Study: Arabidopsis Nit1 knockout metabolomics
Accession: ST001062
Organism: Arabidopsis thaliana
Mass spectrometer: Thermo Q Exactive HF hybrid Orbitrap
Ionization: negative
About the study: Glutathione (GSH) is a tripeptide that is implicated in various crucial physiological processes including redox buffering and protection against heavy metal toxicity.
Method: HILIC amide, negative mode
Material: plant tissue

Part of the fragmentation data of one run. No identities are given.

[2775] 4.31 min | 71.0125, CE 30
53.002 11
68.997 4
71.013 100

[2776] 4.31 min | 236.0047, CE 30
61.987 100
142.998 11

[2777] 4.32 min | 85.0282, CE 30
50.709 7
55.018 100
57.033 76
64.372 7
85.028 44

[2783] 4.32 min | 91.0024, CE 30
50.095 95
50.105 100
62.241 95

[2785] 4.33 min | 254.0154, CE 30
61.987 100

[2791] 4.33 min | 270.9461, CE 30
78.918 100
270.946 2

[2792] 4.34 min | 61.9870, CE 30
61.987 100

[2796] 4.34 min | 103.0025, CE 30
59.013 100
103.002 5

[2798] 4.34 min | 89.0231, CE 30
59.012 23
71.013 9
89.023 100

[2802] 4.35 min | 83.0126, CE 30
55.018 87
73.379 4
83.013 100

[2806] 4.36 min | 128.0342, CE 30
82.029 1
128.034 100

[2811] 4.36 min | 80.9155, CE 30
80.916 100

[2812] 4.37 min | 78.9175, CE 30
78.918 100

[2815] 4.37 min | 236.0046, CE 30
61.987 100
142.998 10
173.008 2

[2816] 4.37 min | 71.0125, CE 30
53.002 12
68.997 3
71.013 100

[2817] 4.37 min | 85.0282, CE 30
55.018 100
57.033 58
70.906 9
85.028 45

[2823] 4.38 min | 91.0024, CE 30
62.859 100
74.628 96

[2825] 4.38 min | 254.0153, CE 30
61.987 100

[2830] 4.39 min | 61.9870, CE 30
61.987 100

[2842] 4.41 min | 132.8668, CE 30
71.012 1
72.992 4
75.007 3
115.002 2
132.867 100

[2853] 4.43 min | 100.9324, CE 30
57.033 4
59.013 4
64.960 3
71.012 3
73.016 3
73.028 8
100.932 100

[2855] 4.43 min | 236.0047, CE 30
61.987 100
142.998 11
173.008 1

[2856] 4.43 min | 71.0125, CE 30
53.002 10
68.997 4
71.013 100

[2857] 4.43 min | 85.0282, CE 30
51.133 12
55.018 100
57.033 59
68.372 14
85.029 59

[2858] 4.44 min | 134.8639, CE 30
92.024 1
93.028 1
107.035 2
108.032 1
108.039 7
134.864 100

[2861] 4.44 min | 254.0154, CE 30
61.987 100

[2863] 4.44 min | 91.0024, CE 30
56.271 88
73.479 95
74.917 100

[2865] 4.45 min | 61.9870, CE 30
61.987 100

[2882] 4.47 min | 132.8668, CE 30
71.013 2
72.992 3
75.007 3
115.002 2
132.867 100

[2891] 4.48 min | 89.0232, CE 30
59.013 22
69.465 3
71.013 9
89.023 100
